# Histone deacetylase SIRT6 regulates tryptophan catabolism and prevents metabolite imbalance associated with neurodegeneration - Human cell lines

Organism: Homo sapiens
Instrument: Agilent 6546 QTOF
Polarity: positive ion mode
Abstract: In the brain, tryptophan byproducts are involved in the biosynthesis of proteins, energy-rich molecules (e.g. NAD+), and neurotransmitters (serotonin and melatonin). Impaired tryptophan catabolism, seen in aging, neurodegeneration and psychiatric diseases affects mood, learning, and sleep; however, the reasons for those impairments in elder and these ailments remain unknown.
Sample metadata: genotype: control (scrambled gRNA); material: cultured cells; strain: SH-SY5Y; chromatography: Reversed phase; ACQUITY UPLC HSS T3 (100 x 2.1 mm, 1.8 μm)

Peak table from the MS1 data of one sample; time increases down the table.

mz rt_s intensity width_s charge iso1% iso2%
231.170 269 1.1e5 9 - - -
259.632 269 1.8e4 9 2 30 -
254.136 271 1.8e4 8 - - -
187.094 273 3.5e4 8 - - -
322.137 273 1.4e4 10 - - -
206.102 274 9.1e4 8 1 11 -
228.084 274 8.6e4 8 1 10 -
300.155 274 1.3e4 8 - - -
227.066 274 1.3e4 8 - - -
208.133 275 1.6e4 6 - - -
238.074 278 4.3e4 8 - - -
260.056 278 4.0e4 8 - - -
304.149 278 1.6e4 8 - - -
269.110 280 3.8e4 8 1 15 -
291.141 281 1.4e4 8 - - -
618.872 281 1.3e4 150 - - -
243.133 283 7.9e4 9 1 14 -
333.155 284 4.2e4 6 1 29 -
318.165 284 3.8e4 8 1 14 -
283.126 284 3.8e4 8 1 12 -
122.089 284 1.3e4 76 - - -
436.228 285 3.0e4 9 1 20 -
181.047 285 1.5e4 10 - - -
234.079 286 7.0e4 8 1 15 6
225.048 286 3.2e4 8 1 15 -
169.083 286 1.6e4 6 - - -
143.039 290 2.3e4 162 - - -
302.196 292 3.2e4 8 1 22 -
343.197 294 1.3e4 8 - - -
254.136 295 8.0e4 8 1 13 -
332.181 295 1.3e4 9 1 23 -
257.247 297 2.7e4 462 - - -
199.094 298 2.3e4 6 - - -
246.144 298 1.7e4 10 - - -
364.116 299 9.8e4 8 1 16 8
247.128 299 5.1e4 8 - - -
403.181 300 3.0e4 9 1 20 -
425.163 300 1.8e4 8 - - -
267.268 302 1.5e4 405 - - -
140.143 304 4.9e4 8 1 12 -
176.073 304 1.3e4 16 - - -
312.132 305 6.4e4 13 3 47 -
467.693 305 1.4e4 13 2 51 -
186.058 307 7.1e4 16 1 12 6
139.123 307 1.6e4 8 - - -
491.700 308 2.4e4 8 2 45 -
480.710 308 2.0e4 9 2 59 -
292.102 308 1.9e4 9 - - -
507.265 308 1.3e4 8 1 35 -
146.117 309 1.1e5 9 - - -
57.070 309 3.3e4 174 - - -
301.975 309 2.9e4 155 - - -
578.922 310 3.2e4 158 - - -
122.096 310 3.1e4 6 - - -
102.127 310 1.5e4 8 - - -
445.228 312 2.2e4 8 1 28 -
125.986 313 3.3e4 331 - - -
234.079 314 3.3e4 9 1 15 -
277.104 315 6.3e4 8 1 14 9
243.112 317 2.3e4 14 1 22 -
260.641 317 2.1e4 9 - - -
453.342 319 5.2e4 6 1 26 -
328.138 319 3.5e4 8 1 20 -
163.013 319 2.9e4 6 - - -
348.248 319 2.4e4 9 1 26 -
228.189 319 1.5e4 8 - - -
135.101 320 1.0e5 6 1 7 -
607.921 320 2.6e4 158 - - -
152.128 320 1.6e4 8 - - -
383.250 320 1.5e4 5 - - -
343.197 323 2.1e4 8 - - -
115.075 323 1.8e4 8 - - -
231.170 324 1.1e5 16 1 15 -
146.027 327 2.2e4 9 - - -
320.123 327 1.7e4 8 - - -
294.107 327 1.5e4 8 - - -
98.096 328 1.3e4 177 - - -
182.985 329 5.7e4 254 - - -
74.530 329 1.6e4 158 - - -
247.128 329 1.3e4 8 - - -
206.048 332 1.9e4 8 - - -
122.089 332 1.4e4 71 - - -
297.083 333 1.3e4 8 - - -
301.473 334 1.1e5 157 - - -
270.168 334 5.4e4 23 1 8 -
61.039 335 7.1e4 153 - - -
221.642 335 1.4e4 9 2 31 -
83.021 337 1.8e4 63 - - -
146.117 338 6.6e4 6 - - -
270.670 338 1.7e4 24 2 25 -
146.081 338 1.4e4 20 - - -
141.958 339 4.4e4 179 - - -
318.165 339 2.4e4 11 1 17 -
82.026 339 2.3e4 155 - - -
123.084 339 1.5e4 89 - - -
365.586 340 2.6e4 18 2 34 -
730.165 342 1.8e4 18 1 36 15
127.039 343 3.3e4 10 1 10 -
111.044 343 1.5e4 10 - - -
169.047 344 5.7e4 8 1 10 -
